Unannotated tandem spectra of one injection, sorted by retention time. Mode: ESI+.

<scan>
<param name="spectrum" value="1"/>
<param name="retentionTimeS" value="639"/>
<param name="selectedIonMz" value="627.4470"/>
<x>117.093 155.080 174.074 203.094 232.116 380.252 389.257 438.288 438.793 447.296 467.313 505.337 542.009 563.380 621.423 622.425 624.038 625.043</x>
<intensity>18 16 29 23 39 18 25 18 20 37 21 27 16 24 32 17 100 20</intensity>
</scan>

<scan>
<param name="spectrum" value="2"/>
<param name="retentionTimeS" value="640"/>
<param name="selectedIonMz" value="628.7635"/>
<x>117.093 155.080 174.072 175.134 203.094 232.116 249.066 371.242 380.248 389.257 409.270 438.292 447.296 467.311 496.328 505.341 621.420 628.763</x>
<intensity>2 2 3 2 2 3 2 1 2 3 2 2 3 1 1 3 2 100</intensity>
</scan>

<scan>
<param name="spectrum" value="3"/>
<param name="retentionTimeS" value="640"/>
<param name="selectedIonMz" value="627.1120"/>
<x>155.080 174.074 175.071 203.092 232.116 313.200 380.252 389.253 409.267 438.292 447.298 467.308 496.333 505.331 563.378 621.423 624.037 625.034</x>
<intensity>23 25 12 18 31 15 14 17 19 15 26 13 12 19 21 17 100 14</intensity>
</scan>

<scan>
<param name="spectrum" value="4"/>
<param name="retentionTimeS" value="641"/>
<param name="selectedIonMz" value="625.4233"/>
<x>477.992 540.011 558.020 622.034 623.036</x>
<intensity>4 12 4 100 24</intensity>
</scan>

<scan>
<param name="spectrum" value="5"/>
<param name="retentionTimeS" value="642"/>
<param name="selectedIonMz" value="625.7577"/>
<x>389.255 393.973 477.993 540.011 541.015 558.020 622.034 623.036 624.038</x>
<intensity>4 5 7 14 8 5 93 100 18</intensity>
</scan>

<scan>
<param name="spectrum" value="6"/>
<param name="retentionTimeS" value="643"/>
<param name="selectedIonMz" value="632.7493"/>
<x>621.423 629.099 629.432 629.767 630.100 630.435</x>
<intensity>5 56 100 55 16 5</intensity>
</scan>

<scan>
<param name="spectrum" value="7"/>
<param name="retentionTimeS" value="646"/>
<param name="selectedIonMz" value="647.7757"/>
<x>174.075 231.109 261.136 319.182 337.107 338.114 445.278 467.311 503.330 621.412 647.775</x>
<intensity>9 5 6 5 100 18 5 8 5 6 70</intensity>
</scan>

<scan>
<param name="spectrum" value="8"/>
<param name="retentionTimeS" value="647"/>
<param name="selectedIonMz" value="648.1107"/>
<x>155.079 203.099 232.118 337.107 338.108 438.284 447.298 487.327 505.345 621.424 648.110</x>
<intensity>6 5 5 50 4 3 5 3 3 5 100</intensity>
</scan>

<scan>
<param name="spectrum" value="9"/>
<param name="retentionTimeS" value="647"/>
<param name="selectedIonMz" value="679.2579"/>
<x>288.880 337.107 338.107 365.138 366.145 677.422</x>
<intensity>7 54 12 100 19 6</intensity>
</scan>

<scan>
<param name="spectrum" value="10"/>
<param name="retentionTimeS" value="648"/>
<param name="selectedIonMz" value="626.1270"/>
<x>541.012 622.032 623.036 624.039</x>
<intensity>10 9 100 18</intensity>
</scan>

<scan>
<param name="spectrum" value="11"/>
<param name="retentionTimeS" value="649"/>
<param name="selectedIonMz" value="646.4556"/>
<x>174.073 175.133 203.095 232.117 233.182 337.108 342.219 371.254 380.253 409.271 438.289 447.297 467.314 467.812 496.332 505.339 563.370 621.418</x>
<intensity>18 14 16 29 16 100 13 13 26 34 13 29 32 13 16 17 16 19</intensity>
</scan>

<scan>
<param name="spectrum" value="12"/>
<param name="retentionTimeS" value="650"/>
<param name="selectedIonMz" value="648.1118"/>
<x>117.092 174.071 232.116 313.200 331.214 337.107 389.256 409.269 409.773 447.293 467.313 467.809 496.338 505.341 525.349 563.381 621.419 648.111</x>
<intensity>2 3 2 2 2 16 2 3 2 4 3 2 2 3 3 3 3 100</intensity>
</scan>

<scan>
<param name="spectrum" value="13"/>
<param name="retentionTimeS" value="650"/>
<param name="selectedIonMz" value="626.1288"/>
<x>117.091 541.013 622.031 623.035 624.037</x>
<intensity>5 9 9 100 21</intensity>
</scan>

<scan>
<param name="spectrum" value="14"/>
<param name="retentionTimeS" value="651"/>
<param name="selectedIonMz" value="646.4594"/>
<x>117.094 155.082 174.073 203.092 232.115 261.136 337.108 380.248 389.256 409.272 438.286 447.295 467.314 496.340 505.340 525.358 563.385 621.428</x>
<intensity>38 38 48 73 57 39 100 45 85 47 44 55 52 35 56 35 65 77</intensity>
</scan>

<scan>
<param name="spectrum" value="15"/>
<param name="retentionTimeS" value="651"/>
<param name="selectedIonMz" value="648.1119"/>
<x>117.092 174.074 175.135 203.098 232.116 313.202 337.107 389.249 409.272 438.290 447.298 467.310 496.338 505.343 563.380 621.421 622.425 648.112</x>
<intensity>3 3 3 2 2 2 11 3 2 2 3 3 2 3 4 4 2 100</intensity>
</scan>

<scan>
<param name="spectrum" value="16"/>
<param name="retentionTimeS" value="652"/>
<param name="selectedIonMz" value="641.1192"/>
<x>175.134 313.199 331.214 351.228 380.247 380.752 389.254 409.268 409.771 438.292 438.793 447.295 467.313 496.333 505.340 525.352 563.382 621.421</x>
<intensity>40 37 36 47 39 41 69 100 47 66 45 86 76 52 52 42 42 57</intensity>
</scan>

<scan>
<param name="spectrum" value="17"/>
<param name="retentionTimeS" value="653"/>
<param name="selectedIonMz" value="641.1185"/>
<x>117.093 175.135 351.228 371.246 380.249 380.749 389.254 409.270 409.772 438.291 447.295 467.314 467.811 496.331 505.341 525.353 563.379 621.423</x>
<intensity>46 39 51 37 57 36 80 97 43 98 100 78 49 65 56 43 52 44</intensity>
</scan>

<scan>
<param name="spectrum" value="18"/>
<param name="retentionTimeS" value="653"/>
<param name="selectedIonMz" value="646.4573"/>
<x>117.091 155.081 174.074 232.116 337.106 351.225 380.245 389.254 409.270 438.293 447.297 467.311 467.815 496.336 505.337 525.353 563.383 621.423</x>
<intensity>66 43 51 57 60 41 61 82 78 69 100 59 39 61 71 54 77 94</intensity>
</scan>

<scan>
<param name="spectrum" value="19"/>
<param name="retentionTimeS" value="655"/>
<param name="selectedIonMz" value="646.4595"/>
<x>174.075 175.133 186.126 203.095 232.115 337.105 351.229 380.249 380.746 389.253 409.269 438.287 447.298 467.311 496.334 505.337 563.381 621.421</x>
<intensity>68 53 56 41 73 52 51 66 43 65 73 100 91 66 54 90 79 66</intensity>
</scan>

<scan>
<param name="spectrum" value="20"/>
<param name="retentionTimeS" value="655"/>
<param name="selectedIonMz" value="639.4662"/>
<x>117.092 186.126 351.229 380.248 380.750 389.254 409.270 409.772 438.293 438.792 447.298 467.313 467.814 496.332 505.337 525.354 563.378 621.421</x>
<intensity>43 27 41 48 30 75 91 28 100 56 86 71 39 56 49 38 33 29</intensity>
</scan>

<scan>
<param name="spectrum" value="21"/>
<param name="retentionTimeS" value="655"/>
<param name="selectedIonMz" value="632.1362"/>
<x>87.046 99.082 108.088 115.077 117.092 137.108 157.122 166.129 175.134 186.126 233.177 313.198 371.243 389.255 447.300 505.338 563.383 621.422</x>
<intensity>29 26 100 35 70 38 31 28 52 19 31 15 17 50 47 40 36 32</intensity>
</scan>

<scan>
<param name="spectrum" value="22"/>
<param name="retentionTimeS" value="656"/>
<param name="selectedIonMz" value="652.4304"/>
<x>174.073 203.094 337.107 338.114 505.338 621.417 648.443 648.778 649.114 649.448 649.781 650.120</x>
<intensity>7 4 53 14 6 7 14 81 100 45 13 6</intensity>
</scan>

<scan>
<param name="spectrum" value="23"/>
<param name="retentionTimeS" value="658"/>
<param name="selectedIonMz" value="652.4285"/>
<x>174.072 209.033 249.068 337.108 338.112 339.113 621.426 648.443 648.779 649.113 649.449 649.783 650.116</x>
<intensity>4 4 4 54 11 4 6 13 100 96 43 15 5</intensity>
</scan>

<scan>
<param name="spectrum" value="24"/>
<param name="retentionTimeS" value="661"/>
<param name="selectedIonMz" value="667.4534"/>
<x>99.082 157.107 174.071 175.132 203.100 232.113 331.209 365.146 387.238 389.253 409.263 438.293 447.300 496.838 525.851 564.377 621.424 667.458</x>
<intensity>3 3 5 3 3 4 4 4 4 6 4 5 3 5 4 4 5 100</intensity>
</scan>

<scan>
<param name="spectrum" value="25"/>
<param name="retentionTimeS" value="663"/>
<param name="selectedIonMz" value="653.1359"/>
<x>108.087 115.073 117.093 137.110 157.123 166.129 174.073 175.134 233.179 337.107 338.108 389.252 447.295 448.302 505.337 563.384 621.425 649.442</x>
<intensity>10 9 21 6 6 6 6 7 6 100 21 9 12 6 10 10 10 7</intensity>
</scan>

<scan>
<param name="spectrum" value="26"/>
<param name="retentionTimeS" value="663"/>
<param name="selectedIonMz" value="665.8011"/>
<x>117.092 174.073 186.123 232.114 233.176 261.135 313.203 380.249 409.269 438.286 447.295 448.299 467.308 496.337 505.338 563.380 621.416 663.467</x>
<intensity>63 45 74 53 49 50 47 63 100 82 83 42 81 59 55 46 58 61</intensity>
</scan>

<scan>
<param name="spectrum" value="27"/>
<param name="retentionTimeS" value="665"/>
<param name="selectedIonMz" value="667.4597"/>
<x>117.092 203.092 371.241 380.249 389.258 409.270 409.773 438.290 438.798 447.296 467.315 496.325 505.341 525.862 554.376 563.374 621.423 667.457</x>
<intensity>2 3 3 3 3 5 3 4 2 5 4 2 5 2 2 3 4 100</intensity>
</scan>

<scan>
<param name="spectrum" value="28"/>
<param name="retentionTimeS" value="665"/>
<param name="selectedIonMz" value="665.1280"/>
<x>117.093 174.074 175.132 186.123 371.245 380.248 389.253 409.271 409.767 438.289 438.790 447.294 467.312 496.325 505.340 554.375 563.386 621.427</x>
<intensity>48 46 49 46 40 57 61 90 40 50 38 73 100 42 69 45 86 61</intensity>
</scan>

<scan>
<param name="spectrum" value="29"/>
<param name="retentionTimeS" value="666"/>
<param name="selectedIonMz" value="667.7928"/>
<x>117.091 175.134 313.199 351.231 380.250 389.253 409.271 438.292 438.790 447.293 448.297 467.312 467.808 496.332 505.337 563.377 621.421 667.793</x>
<intensity>2 2 2 2 2 4 3 4 2 5 2 3 3 2 3 2 4 100</intensity>
</scan>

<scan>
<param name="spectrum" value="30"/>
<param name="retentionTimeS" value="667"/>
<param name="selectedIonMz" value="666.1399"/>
<x>117.092 157.104 175.134 232.114 351.222 371.242 380.248 389.254 409.268 438.289 438.791 447.297 467.310 467.813 496.338 505.333 563.381 621.421</x>
<intensity>53 52 52 47 48 49 75 74 46 70 60 100 49 50 55 80 51 93</intensity>
</scan>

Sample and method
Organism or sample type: Homo sapiens
Instrument: maXis
Preparation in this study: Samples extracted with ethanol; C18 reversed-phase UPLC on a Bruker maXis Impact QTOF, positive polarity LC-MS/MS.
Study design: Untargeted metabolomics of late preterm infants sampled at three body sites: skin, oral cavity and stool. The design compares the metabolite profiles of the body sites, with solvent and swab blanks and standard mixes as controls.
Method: C18 RP-UPLC maXis Impact positive mode
Clinical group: healthy late preterm infant
Material: skin swab
MassIVE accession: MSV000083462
